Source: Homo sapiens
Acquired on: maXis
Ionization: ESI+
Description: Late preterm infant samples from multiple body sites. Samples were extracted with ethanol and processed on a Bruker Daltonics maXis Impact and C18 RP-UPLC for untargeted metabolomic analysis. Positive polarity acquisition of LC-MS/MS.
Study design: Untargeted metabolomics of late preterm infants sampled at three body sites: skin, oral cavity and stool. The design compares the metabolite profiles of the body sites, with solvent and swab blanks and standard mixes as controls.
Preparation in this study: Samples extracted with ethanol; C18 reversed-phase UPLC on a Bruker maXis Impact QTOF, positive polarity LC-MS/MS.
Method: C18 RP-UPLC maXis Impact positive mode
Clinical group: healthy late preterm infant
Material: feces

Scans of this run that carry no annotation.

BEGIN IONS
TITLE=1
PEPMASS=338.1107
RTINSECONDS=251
338.1104 100
149.0136 54
131.0034 27
105.0343 26
169.0221 25
167.0223 21
215.0262 20
151.0100 18
130.0657 12
149.1002 12
247.0562 10
END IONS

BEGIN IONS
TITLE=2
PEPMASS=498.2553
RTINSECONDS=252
354.2816 100
452.2501 52
372.2925 33
355.2848 29
498.2565 17
453.2505 16
400.2870 14
373.2965 7
454.2514 5
418.2997 4
401.2893 3
356.2919 3
215.0220 3
105.0342 2
374.2969 2
149.0594 2
452.1801 2
END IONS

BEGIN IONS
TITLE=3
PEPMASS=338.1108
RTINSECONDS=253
338.1115 100
247.0903 42
215.0240 40
131.0015 35
151.0071 21
197.0138 21
149.0130 19
105.0364 18
167.0176 15
255.0959 14
END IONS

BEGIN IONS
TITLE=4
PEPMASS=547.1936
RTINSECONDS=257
337.1075 100
338.1105 19
233.0809 13
339.1135 3
156.0777 3
234.0826 2
105.0339 2
END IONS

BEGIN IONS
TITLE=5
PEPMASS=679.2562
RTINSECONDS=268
365.1389 100
337.1065 50
366.1422 22
338.1103 11
367.1450 3
END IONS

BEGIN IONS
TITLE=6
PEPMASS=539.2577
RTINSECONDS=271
212.0761 100
283.1125 97
255.1189 95
311.1095 35
256.1208 15
116.0708 15
284.1183 14
312.1120 10
246.9828 10
213.0774 10
285.1115 8
261.1122 8
537.3460 6
257.1119 5
313.1022 5
337.1144 4
228.9667 4
396.2065 4
END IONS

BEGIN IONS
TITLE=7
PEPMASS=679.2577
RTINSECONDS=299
365.1395 100
337.1078 47
366.1415 17
338.1107 11
337.0636 2
END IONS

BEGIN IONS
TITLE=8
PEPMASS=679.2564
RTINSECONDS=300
365.1394 100
337.1080 54
366.1425 26
338.1118 11
367.1425 2
END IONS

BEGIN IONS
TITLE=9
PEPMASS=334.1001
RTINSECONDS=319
149.0610 100
105.0342 32
150.0650 9
215.0262 5
197.0146 2
END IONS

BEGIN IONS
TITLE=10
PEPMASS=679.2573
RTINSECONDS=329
365.1397 100
337.1083 53
366.1429 20
338.1122 12
246.9832 7
367.1438 4
264.9936 2
END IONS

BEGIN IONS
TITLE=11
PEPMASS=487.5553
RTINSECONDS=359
334.1002 100
149.0612 48
105.0345 28
475.1122 22
371.0846 10
215.0254 10
285.0685 9
389.0928 7
197.0148 6
335.1041 6
476.1140 5
267.0574 5
150.0636 3
345.0676 2
106.0388 2
END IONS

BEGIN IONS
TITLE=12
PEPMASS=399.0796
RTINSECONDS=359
149.0613 100
215.0241 58
197.0147 48
105.0343 34
179.0034 24
267.0581 22
399.0773 21
285.0677 17
371.0817 16
216.0287 10
233.0371 7
150.0650 7
198.0180 5
160.9897 4
END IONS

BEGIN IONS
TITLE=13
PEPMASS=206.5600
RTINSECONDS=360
105.0351 100
197.0139 78
179.0031 29
160.9926 20
95.0498 19
77.0397 17
150.9840 6
117.0022 6
106.0384 6
168.9980 5
202.0178 3
198.0200 3
180.0032 3
184.0088 3
END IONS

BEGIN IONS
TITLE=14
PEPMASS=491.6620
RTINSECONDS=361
334.1010 100
149.0614 64
105.0346 39
475.1127 27
371.0848 12
335.1036 12
215.0255 11
285.0685 9
389.0953 9
476.1153 8
197.0143 7
150.0648 6
267.0575 6
179.0043 4
345.0692 3
106.0374 3
273.0809 3
372.0888 3
END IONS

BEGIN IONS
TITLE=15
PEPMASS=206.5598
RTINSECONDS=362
105.0349 100
197.0141 83
179.0051 53
160.9930 27
95.0498 25
77.0380 14
150.9862 12
106.0362 7
117.0028 6
165.9963 5
168.9968 5
198.0154 5
180.0040 5
184.0096 4
END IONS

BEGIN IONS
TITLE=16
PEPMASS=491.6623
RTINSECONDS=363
334.1010 100
149.0614 63
105.0344 41
475.1122 25
215.0254 13
371.0846 13
335.1040 13
285.0685 11
389.0956 10
476.1157 8
267.0575 6
197.0146 6
150.0650 6
179.0040 4
106.0376 4
345.0697 3
372.0887 3
273.0815 3
END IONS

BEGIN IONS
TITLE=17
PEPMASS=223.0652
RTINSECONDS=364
215.0261 100
105.0354 96
197.0140 65
179.0037 34
95.0500 20
160.9927 16
77.0401 12
216.0274 11
149.0106 6
167.0238 6
163.0288 5
106.0380 5
117.0035 5
137.0150 4
198.0137 4
78.0424 4
161.9985 4
END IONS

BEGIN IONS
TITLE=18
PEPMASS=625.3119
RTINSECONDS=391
622.0359 100
623.0392 25
540.0118 11
477.9933 4
558.0236 4
475.9994 3
393.9760 2
455.9918 2
541.0143 2
END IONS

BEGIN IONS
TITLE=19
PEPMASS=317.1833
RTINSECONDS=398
149.0614 100
105.0341 39
150.0645 11
149.0146 7
131.0034 6
147.0331 5
167.0247 5
156.0383 4
106.0374 3
184.0504 3
END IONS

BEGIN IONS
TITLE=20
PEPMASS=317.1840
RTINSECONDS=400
149.0614 100
105.0343 38
150.0656 12
149.0141 8
147.0325 5
156.0385 5
131.0028 5
184.0517 4
106.0382 2
167.0238 2
END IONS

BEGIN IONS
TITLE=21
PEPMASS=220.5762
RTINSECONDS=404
105.0347 100
215.0262 84
197.0154 54
179.0040 38
160.9935 17
150.9853 16
77.0384 12
95.0513 10
106.0398 9
168.9981 7
203.1340 6
219.0176 5
216.0300 5
198.0201 5
169.9985 5
180.0069 5
131.0031 4
END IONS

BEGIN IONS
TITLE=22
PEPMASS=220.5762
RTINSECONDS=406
215.0245 100
105.0348 73
197.0139 46
179.0025 30
95.0502 29
160.9933 15
150.9857 12
168.9980 6
165.9946 6
77.0375 5
216.0300 5
END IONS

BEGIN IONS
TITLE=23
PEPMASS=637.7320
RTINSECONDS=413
337.2092 100
355.2228 46
337.1148 31
338.2130 27
89.0606 21
427.3623 19
133.0887 16
165.0929 16
373.2292 14
247.2080 14
319.1986 12
144.0793 11
177.1151 11
166.0938 11
338.1144 10
121.0641 10
205.1226 9
451.2326 9
END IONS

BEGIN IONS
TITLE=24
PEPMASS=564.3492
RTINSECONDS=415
561.4033 100
133.0886 51
562.4084 48
165.0934 41
451.2336 36
247.2090 33
407.2100 30
89.0605 27
177.1136 25
121.0667 24
144.0785 20
147.0832 18
124.0822 15
495.2607 15
363.1864 15
291.2316 14
221.1451 14
80.0559 12
END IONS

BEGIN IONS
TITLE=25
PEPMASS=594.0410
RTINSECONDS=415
133.0882 100
247.2098 68
177.1134 55
451.2382 43
407.0626 41
407.2129 37
89.0619 37
337.1049 35
592.3522 35
495.2611 29
124.0823 26
144.0784 26
591.4066 22
131.0684 22
242.2854 21
337.2106 21
121.0663 20
147.0831 19
END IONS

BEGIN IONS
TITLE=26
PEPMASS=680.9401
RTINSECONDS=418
365.1413 100
337.1096 47
366.1435 16
133.0883 10
89.0609 8
177.1152 8
247.2090 8
338.1126 7
121.0659 6
291.2359 5
166.0931 4
451.2359 4
144.0796 3
367.1427 3
188.1053 2
165.0924 2
407.2107 2
495.2618 2
END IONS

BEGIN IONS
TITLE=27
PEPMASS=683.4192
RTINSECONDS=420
683.4196 100
366.1436 36
365.1402 36
337.1090 21
338.1123 18
367.1462 9
247.2097 8
133.0872 8
680.4078 8
680.9067 7
177.1154 7
89.0601 7
144.0784 5
681.4106 4
188.1082 4
495.2617 4
291.2361 3
451.2331 3
END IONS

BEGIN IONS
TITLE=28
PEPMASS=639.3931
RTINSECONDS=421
639.3906 100
636.3828 8
133.0875 8
636.8819 7
144.0787 6
247.2057 6
637.3798 5
89.0613 5
121.0653 4
177.1129 4
337.1086 3
407.2150 3
188.1071 3
166.0938 3
451.2332 2
155.1041 2
365.1348 2
232.1322 2
END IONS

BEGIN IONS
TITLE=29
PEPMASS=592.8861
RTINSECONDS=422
133.0867 100
247.2067 79
89.0607 76
165.0930 45
177.1134 44
451.2345 44
590.4056 41
149.0952 38
291.2377 37
589.3987 36
121.0656 30
337.1047 26
144.0801 25
365.1364 21
197.0134 19
221.1414 19
END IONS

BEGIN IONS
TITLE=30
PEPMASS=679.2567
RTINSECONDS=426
365.1401 100
337.1080 51
366.1427 23
338.1107 10
367.1462 3
677.4554 3
END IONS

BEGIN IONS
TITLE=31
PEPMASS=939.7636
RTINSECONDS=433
639.4941 100
640.4971 39
357.2345 25
375.2461 17
641.4989 9
339.2245 5
358.2379 5
376.2487 3
END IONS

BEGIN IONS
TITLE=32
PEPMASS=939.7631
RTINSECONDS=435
639.4949 100
640.4973 42
357.2343 37
375.2499 21
641.5021 9
637.4749 7
358.2419 6
376.2489 6
639.4074 6
339.2226 5
642.5048 5
345.2435 3
653.3423 3
639.3625 3
643.4819 3
635.4604 3
373.2296 2
END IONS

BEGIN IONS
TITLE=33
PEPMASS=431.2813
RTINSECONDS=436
429.3230 100
431.2807 19
357.2346 15
428.7740 14
339.2256 14
428.2768 9
355.1982 8
407.0591 5
120.0804 4
340.2267 3
251.0844 3
189.0485 3
105.0326 3
277.1009 3
375.2231 3
285.0705 2
END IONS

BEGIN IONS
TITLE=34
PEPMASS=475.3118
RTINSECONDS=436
473.3505 100
475.3106 63
472.3056 22
472.8081 12
89.0590 6
339.2245 5
133.0852 5
149.0601 4
337.1149 3
END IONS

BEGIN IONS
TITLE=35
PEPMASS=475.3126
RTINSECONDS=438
475.3131 100
473.3494 76
472.3062 27
472.8041 22
133.0885 11
177.1176 8
215.0261 7
337.1025 6
END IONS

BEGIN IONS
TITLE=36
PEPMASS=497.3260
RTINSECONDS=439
497.3255 100
494.3147 21
494.8153 17
133.0869 9
89.0615 7
177.1160 6
495.3179 5
333.1926 5
144.0790 4
102.0708 4
377.2201 3
494.5962 3
END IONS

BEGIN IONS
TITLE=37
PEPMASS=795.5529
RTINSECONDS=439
795.5518 100
264.2714 1
792.6013 1
133.0869 1
698.5721 1
184.0726 1
END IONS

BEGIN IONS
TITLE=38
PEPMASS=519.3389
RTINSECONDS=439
519.3398 100
517.3754 48
516.3333 13
516.8298 12
133.0870 9
177.1161 5
89.0590 4
333.1959 3
289.1679 3
243.1207 2
END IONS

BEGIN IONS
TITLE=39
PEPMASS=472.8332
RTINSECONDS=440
133.0867 100
144.0822 55
177.1115 50
89.0620 48
450.2918 39
277.0942 31
149.0626 30
105.0370 28
87.0438 27
333.1904 27
END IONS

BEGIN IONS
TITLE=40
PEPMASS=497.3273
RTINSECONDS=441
497.3237 100
494.3138 23
494.8170 17
133.0877 9
495.3169 8
177.1146 6
144.0791 6
89.0598 5
357.2346 3
80.0562 3
END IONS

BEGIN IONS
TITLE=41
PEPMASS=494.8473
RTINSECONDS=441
133.0877 100
177.1135 49
87.0442 46
89.0602 36
149.0629 36
105.0331 32
END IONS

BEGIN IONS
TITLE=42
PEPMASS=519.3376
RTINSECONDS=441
517.3746 100
519.3398 73
516.3281 7
133.0856 4
516.8314 4
337.1108 2
461.2862 2
516.2680 2
END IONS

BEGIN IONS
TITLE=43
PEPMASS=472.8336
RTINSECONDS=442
133.0871 100
85.1032 44
215.0237 44
221.1379 41
207.0551 40
89.0617 39
71.0866 35
END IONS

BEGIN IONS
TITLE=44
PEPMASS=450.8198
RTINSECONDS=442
407.0620 100
89.0603 89
149.0617 85
133.0857 78
277.1013 77
105.0362 63
409.0582 60
215.0231 55
120.0834 52
177.1151 47
END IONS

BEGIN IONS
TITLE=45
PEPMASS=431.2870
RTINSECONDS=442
429.3228 100
431.2867 14
428.2756 13
428.7772 9
149.0608 6
407.0625 6
215.0245 5
207.0591 5
373.2316 4
251.0842 4
197.0127 4
355.2192 3
339.2262 3
267.0562 3
133.0865 3
89.0610 3
85.1017 2
277.0958 2
END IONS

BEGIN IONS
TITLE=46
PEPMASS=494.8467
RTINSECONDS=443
133.0876 100
105.0356 80
267.0598 44
END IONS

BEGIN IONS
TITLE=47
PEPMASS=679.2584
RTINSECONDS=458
365.1398 100
337.1079 46
366.1437 20
338.1135 8
677.4908 7
367.1447 2
END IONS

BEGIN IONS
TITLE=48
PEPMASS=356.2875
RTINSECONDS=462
356.2889 100
105.0349 43
163.0757 32
149.0109 17
END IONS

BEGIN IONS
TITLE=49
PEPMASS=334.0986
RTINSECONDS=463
149.0614 100
105.0342 34
150.0629 13
215.0246 10
179.0006 4
149.0105 4
197.0115 4
END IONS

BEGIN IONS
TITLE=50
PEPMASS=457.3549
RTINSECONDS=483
457.3535 100
455.3557 21
337.1086 5
421.3517 4
149.0588 4
437.3461 3
455.2922 3
END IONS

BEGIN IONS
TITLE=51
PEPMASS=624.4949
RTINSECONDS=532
622.0329 100
540.0097 10
558.0191 4
477.9916 3
475.9974 2
END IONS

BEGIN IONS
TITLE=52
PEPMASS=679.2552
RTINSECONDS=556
365.1389 100
337.1067 57
366.1408 23
338.1089 11
END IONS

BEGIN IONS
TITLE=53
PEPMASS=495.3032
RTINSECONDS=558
495.3033 100
492.5548 2
END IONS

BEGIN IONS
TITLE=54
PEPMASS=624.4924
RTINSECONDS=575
622.0317 100
540.0082 10
477.9908 4
558.0188 4
393.9709 2
475.9954 2
END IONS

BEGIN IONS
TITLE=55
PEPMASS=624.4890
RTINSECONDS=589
622.0310 100
540.0080 10
477.9905 4
558.0178 4
475.9944 2
END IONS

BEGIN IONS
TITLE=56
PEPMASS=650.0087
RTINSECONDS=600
337.1060 100
339.2880 26
338.1124 24
264.2723 13
413.2158 11
340.2929 8
415.2135 7
313.2769 6
265.2517 5
121.1007 5
632.6376 4
217.0347 4
282.2788 4
167.0364 4
262.2565 4
139.1117 4
END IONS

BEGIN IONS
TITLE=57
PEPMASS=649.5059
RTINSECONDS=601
337.1079 100
339.2909 44
264.2702 31
265.2610 18
262.2540 12
340.2992 10
338.1105 8
413.2221 8
414.2254 8
135.1151 6
415.2200 6
280.2672 5
83.0880 5
245.0322 5
109.1023 5
284.3034 5
149.1334 4
341.1797 4
END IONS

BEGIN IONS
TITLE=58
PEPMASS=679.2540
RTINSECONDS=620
365.1373 100
337.1065 43
366.1410 22
338.1148 8
339.2933 4
367.1424 4
664.6262 2
END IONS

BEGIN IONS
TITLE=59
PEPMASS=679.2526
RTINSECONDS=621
365.1375 100
337.1044 51
366.1410 24
338.1073 11
367.1454 4
280.2652 2
END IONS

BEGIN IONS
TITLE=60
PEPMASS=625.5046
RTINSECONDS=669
622.0309 100
623.0328 24
540.0065 12
477.9901 4
558.0192 4
475.9972 3
541.0100 2
393.9695 2
END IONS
